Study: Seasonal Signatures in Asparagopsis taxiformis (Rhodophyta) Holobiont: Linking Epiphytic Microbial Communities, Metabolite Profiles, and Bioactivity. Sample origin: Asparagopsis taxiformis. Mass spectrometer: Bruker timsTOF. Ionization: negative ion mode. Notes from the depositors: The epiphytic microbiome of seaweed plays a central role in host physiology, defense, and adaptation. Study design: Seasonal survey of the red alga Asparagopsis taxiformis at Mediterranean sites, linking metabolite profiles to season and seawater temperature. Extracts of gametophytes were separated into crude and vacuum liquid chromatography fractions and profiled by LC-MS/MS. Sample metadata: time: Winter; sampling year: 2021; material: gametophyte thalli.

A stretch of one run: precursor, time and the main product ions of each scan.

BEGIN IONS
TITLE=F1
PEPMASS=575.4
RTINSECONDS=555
126.9 209
225.1 149
225.2 412
226.2 165
228.2 132
349.2 685
575.4 159
575.4 999
END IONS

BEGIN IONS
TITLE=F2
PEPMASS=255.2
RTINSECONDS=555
237.2 17
255.2 999
END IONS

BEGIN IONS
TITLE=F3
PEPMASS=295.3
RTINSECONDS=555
295.3 999
END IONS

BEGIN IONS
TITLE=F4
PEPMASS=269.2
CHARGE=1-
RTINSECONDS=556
269.2 999
END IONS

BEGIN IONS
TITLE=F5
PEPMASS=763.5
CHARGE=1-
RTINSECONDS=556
126.9 56
161.1 39
329.2 32
763.5 999
END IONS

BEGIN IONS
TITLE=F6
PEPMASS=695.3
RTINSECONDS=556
695.3 999
695.3 881
END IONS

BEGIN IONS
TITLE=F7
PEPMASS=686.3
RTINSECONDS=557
126.9 999
228.2 532
281.2 830
312.3 675
355.3 700
641.6 480
END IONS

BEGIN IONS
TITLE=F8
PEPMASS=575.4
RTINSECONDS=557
126.9 184
225.2 316
226.2 102
243.2 999
269.3 134
295.3 97
333.2 94
349.2 159
349.2 206
365.2 99
575.4 629
END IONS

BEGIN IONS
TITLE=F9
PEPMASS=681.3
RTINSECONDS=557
126.9 999
179.1 141
END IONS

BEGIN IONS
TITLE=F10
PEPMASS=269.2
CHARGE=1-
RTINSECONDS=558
219.0 11
269.2 999
END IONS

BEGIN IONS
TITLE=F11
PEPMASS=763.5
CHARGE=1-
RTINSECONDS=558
161.1 57
470.0 50
763.5 999
END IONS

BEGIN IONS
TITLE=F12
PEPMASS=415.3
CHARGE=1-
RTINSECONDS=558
255.2 999
END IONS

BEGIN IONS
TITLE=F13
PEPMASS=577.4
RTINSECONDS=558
126.9 34
226.2 51
243.2 999
244.2 51
257.2 169
295.3 35
333.2 83
349.2 41
533.4 54
575.4 35
577.4 263
END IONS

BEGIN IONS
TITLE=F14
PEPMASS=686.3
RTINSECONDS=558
126.9 866
281.2 999
312.3 766
329.3 766
330.3 766
456.3 682
641.6 816
642.6 849
END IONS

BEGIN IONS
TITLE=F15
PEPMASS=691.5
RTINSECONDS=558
126.9 151
281.3 215
282.3 155
284.3 96
285.3 75
407.3 160
408.3 75
691.5 999
END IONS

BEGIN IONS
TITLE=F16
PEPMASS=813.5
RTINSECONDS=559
171.1 105
813.5 999
END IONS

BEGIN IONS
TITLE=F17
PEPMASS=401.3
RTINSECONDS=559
355.1 999
END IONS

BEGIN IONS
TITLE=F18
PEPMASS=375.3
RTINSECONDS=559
281.2 999
END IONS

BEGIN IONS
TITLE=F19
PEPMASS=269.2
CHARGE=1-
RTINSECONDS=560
251.2 17
269.2 999
END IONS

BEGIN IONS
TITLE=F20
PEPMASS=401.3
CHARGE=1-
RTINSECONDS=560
355.1 999
END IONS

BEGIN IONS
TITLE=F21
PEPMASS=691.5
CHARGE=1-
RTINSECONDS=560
126.9 51
281.3 159
284.3 51
408.3 65
691.5 999
END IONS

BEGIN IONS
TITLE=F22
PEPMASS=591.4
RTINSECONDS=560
126.9 133
205.2 130
239.2 294
241.2 403
255.2 260
256.2 166
257.2 590
333.2 563
349.2 999
349.6 136
350.2 436
351.2 142
589.4 333
591.4 841
END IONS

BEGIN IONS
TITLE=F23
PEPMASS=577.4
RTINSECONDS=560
191.1 52
225.2 46
227.2 45
229.2 41
243.2 999
244.2 78
257.2 268
269.3 40
486.0 36
577.4 210
END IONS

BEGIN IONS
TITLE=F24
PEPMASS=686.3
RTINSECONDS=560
126.9 999
135.0 260
255.2 387
281.2 352
312.3 626
329.3 302
330.3 324
407.3 373
641.6 598
END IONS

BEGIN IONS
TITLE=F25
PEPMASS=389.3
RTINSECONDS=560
329.3 999
END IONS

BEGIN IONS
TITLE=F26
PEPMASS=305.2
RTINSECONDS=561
219.1 206
289.2 105
305.2 81
305.2 999
END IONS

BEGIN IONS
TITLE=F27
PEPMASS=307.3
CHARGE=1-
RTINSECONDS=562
220.1 31
307.3 999
END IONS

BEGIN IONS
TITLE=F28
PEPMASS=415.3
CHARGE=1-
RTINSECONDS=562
255.2 999
END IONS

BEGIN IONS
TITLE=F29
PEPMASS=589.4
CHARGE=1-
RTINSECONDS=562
239.2 692
240.2 166
255.2 176
255.2 140
256.2 166
257.2 72
281.2 216
349.2 77
349.2 446
533.4 122
587.5 79
589.4 99
589.4 999
589.5 82
END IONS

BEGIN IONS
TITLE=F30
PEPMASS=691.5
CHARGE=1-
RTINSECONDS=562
126.9 61
255.2 63
281.3 116
284.3 181
407.3 130
691.5 999
END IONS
